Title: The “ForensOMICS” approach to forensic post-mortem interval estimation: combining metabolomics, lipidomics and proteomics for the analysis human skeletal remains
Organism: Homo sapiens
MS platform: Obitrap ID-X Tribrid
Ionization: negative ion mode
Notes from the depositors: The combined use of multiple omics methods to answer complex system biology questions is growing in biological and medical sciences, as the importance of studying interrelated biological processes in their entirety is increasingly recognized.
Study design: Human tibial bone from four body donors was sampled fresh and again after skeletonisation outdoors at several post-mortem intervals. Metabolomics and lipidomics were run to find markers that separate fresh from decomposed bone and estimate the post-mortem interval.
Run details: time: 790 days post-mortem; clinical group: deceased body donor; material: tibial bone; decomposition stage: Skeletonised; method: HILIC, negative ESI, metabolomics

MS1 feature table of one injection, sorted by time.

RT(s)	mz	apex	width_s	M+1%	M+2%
95	638.322	4.7e4	6	-	-
95	490.098	4.6e4	5	-	-
95	442.228	4.1e4	2	-	-
95	537.114	3.6e4	5	-	-
95	966.469	3.6e4	5	-	-
95	1022.981	3.5e4	4	-	-
95	727.344	3.4e4	3	-	-
95	1027.974	3.0e4	4	-	-
95	517.239	9.9e4	11	-	-
95	1077.495	5.8e4	2	-	-
95	1069.500	5.7e4	4	94	-
95	1095.509	4.9e4	6	-	-
96	881.411	7.7e4	4	-	-
96	428.249	5.4e4	2	-	-
96	954.467	4.4e4	6	-	-
96	370.993	4.3e4	3	-	-
96	420.989	1.1e5	6	-	-
96	606.323	1.1e5	9	-	-
96	637.325	9.9e4	13	-	-
96	815.236	9.1e4	6	-	-
96	1042.494	9.0e4	2	-	-
96	920.445	7.9e4	5	-	-
96	734.347	7.7e4	8	-	-
96	741.359	7.5e4	3	-	-
96	740.357	7.2e4	7	-	-
96	523.287	7.1e4	4	-	-
96	585.226	7.1e4	3	-	-
96	594.323	6.6e4	3	-	-
96	874.443	6.4e4	3	-	-
96	582.321	6.4e4	18	-	-
96	851.385	6.2e4	2	-	-
96	737.361	5.3e4	3	-	-
96	997.479	5.1e4	2	-	-
96	815.371	5.1e4	4	-	-
96	442.265	5.0e4	2	-	-
96	964.446	4.5e4	4	-	-
96	1028.470	4.2e4	6	-	-
96	811.389	4.2e4	3	-	-
97	784.361	8.4e4	6	-	-
97	1041.501	8.2e4	2	-	-
97	795.401	7.9e4	6	-	-
97	809.417	7.3e4	6	-	-
97	549.165	6.9e4	5	-	-
97	899.424	6.7e4	4	-	-
97	932.446	6.5e4	8	-	-
97	697.313	6.1e4	4	-	-
97	802.372	4.5e4	5	-	-
98	710.312	1.3e5	5	-	-
98	645.245	1.3e5	5	-	-
98	667.305	1.2e5	6	-	-
98	764.355	1.2e5	6	-	-
98	532.227	1.1e5	4	-	-
98	555.313	1.1e5	7	-	-
98	524.247	1.0e5	6	-	-
98	582.251	1.0e5	6	-	-
98	475.206	1.0e5	3	-	-
98	604.221	9.7e4	2	-	-
98	653.289	9.7e4	4	-	-
98	405.302	9.6e4	6	-	-
98	596.266	9.5e4	8	-	-
98	621.300	8.6e4	7	-	-
98	539.206	8.5e4	2	-	-
98	926.441	8.3e4	8	-	-
98	793.383	7.8e4	5	-	-
98	640.291	7.6e4	4	-	-
98	717.319	7.0e4	6	-	-
98	1069.490	6.4e4	8	-	-
98	388.160	6.0e4	4	-	-
98	760.328	5.8e4	3	-	-
98	580.272	1.2e5	7	-	-
98	613.297	1.2e5	5	-	-
98	503.201	1.2e5	4	-	-
98	622.354	1.2e5	5	-	-
98	655.305	1.1e5	5	-	-
98	554.201	1.1e5	4	-	-
98	736.362	1.0e5	8	-	-
98	555.238	9.9e4	5	-	-
98	554.256	9.8e4	6	-	-
98	553.222	9.7e4	4	-	-
98	709.352	9.2e4	7	-	-
98	693.317	9.0e4	3	-	-
98	677.324	8.6e4	9	-	-
98	724.361	8.6e4	8	-	-
98	592.271	8.6e4	5	-	-
98	766.372	7.4e4	7	-	-
98	448.158	7.2e4	3	-	-
98	550.261	6.9e4	5	-	-
98	628.292	6.9e4	3	-	-
98	821.414	6.6e4	5	-	-
98	814.370	6.1e4	4	-	-
98	578.255	5.7e4	4	-	-
98	824.415	5.3e4	2	-	-
99	501.229	1.3e5	5	-	-
99	570.288	1.3e5	5	-	-
99	624.297	1.2e5	5	-	-
99	456.170	1.2e5	2	-	-
99	510.180	1.1e5	3	-	-
99	639.310	1.1e5	5	-	-
99	499.214	1.1e5	4	-	-
99	665.290	1.1e5	7	-	-
99	825.408	1.1e5	6	-	-
99	439.193	1.1e5	5	-	-
99	598.282	1.1e5	4	-	-
99	440.176	1.1e5	4	-	-
99	625.296	1.1e5	4	-	-
99	441.209	1.1e5	7	-	-
99	651.310	1.0e5	8	-	-
99	398.166	1.0e5	6	-	-
99	712.362	1.0e5	8	-	-
99	665.325	1.0e5	8	-	-
99	657.318	1.0e5	6	-	-
99	695.335	1.0e5	6	-	-
99	653.325	1.0e5	6	-	-
99	637.293	9.7e4	8	-	-
99	641.325	9.7e4	4	-	-
99	726.341	9.1e4	5	-	-
99	669.319	9.0e4	4	-	-
99	469.205	8.8e4	8	-	-
99	354.176	8.6e4	6	-	-
99	569.255	8.5e4	5	-	-
99	434.179	8.4e4	4	-	-
99	366.176	8.2e4	6	-	-
99	572.266	7.8e4	5	-	-
99	470.297	7.8e4	3	-	-
99	432.163	7.5e4	3	-	-
99	718.351	7.3e4	4	-	-
99	511.214	7.3e4	8	-	-
99	452.176	6.6e4	3	-	-
99	524.195	6.6e4	4	-	-
99	512.251	6.4e4	4	-	-
99	543.239	6.1e4	2	-	-
99	462.175	4.9e4	2	-	-
99	387.112	1.3e5	5	-	-
99	444.208	1.3e5	5	-	-
99	712.103	1.2e5	3	-	-
99	484.202	1.2e5	5	-	-
99	572.303	1.1e5	8	-	-
99	399.149	1.1e5	4	-	-
99	486.218	1.1e5	5	-	-
99	479.224	1.1e5	7	-	-
99	424.181	1.1e5	6	-	-
99	584.266	1.1e5	7	-	-
99	786.378	1.0e5	6	-	-
99	513.229	1.0e5	6	-	-
99	357.140	1.0e5	4	-	-
99	526.264	1.0e5	4	-	-
99	556.274	9.5e4	6	-	-
99	386.166	9.5e4	5	-	-
99	681.320	9.3e4	5	-	-
99	487.250	9.1e4	6	-	-
99	512.196	9.0e4	5	-	-
99	909.446	8.9e4	6	-	-
99	535.249	8.8e4	5	-	-
99	754.371	8.6e4	3	-	-
99	697.350	8.6e4	6	-	-
99	397.190	8.6e4	5	-	-
99	457.241	7.4e4	8	-	-
99	470.186	6.8e4	6	-	-
99	480.207	6.8e4	4	-	-
99	625.331	6.4e4	12	-	-
99	453.158	6.3e4	2	-	-
99	507.217	5.7e4	4	-	-
99	416.177	5.1e4	2	-	-
99	635.315	4.7e4	5	-	-
100	655.340	1.3e5	6	-	-
100	515.245	1.3e5	5	-	-
100	453.209	1.2e5	5	-	-
100	465.208	1.2e5	8	-	-
100	639.344	1.2e5	4	-	-
100	667.340	1.2e5	6	-	-
100	408.187	1.0e5	6	-	-
100	371.155	1.0e5	6	-	-
100	372.187	1.0e5	5	-	-
100	738.378	1.0e5	7	-	-
100	507.255	9.9e4	7	-	-
100	413.165	9.8e4	5	-	-
100	430.192	9.8e4	7	-	-
100	427.230	9.8e4	5	-	-
100	353.145	9.5e4	8	-	-
100	565.260	9.4e4	4	-	-
100	498.218	9.1e4	5	-	-
100	383.155	9.0e4	5	-	-
100	709.387	8.9e4	6	-	-
100	629.324	8.8e4	4	-	-
100	445.207	8.7e4	6	-	-
100	388.183	8.7e4	5	-	-
100	740.394	8.6e4	5	-	-
100	600.334	8.4e4	5	-	-
100	669.355	8.2e4	3	-	-
100	425.214	8.0e4	6	-	-
100	571.271	7.7e4	5	-	-
100	481.203	7.7e4	5	-	-
100	394.171	7.3e4	7	-	-
100	693.353	7.1e4	5	-	-
100	455.261	6.7e4	5	-	-
100	463.206	6.3e4	3	-	-
100	356.155	6.3e4	4	-	-
100	606.287	6.2e4	5	-	-
100	708.367	6.0e4	4	-	-
100	722.346	5.2e4	8	-	-
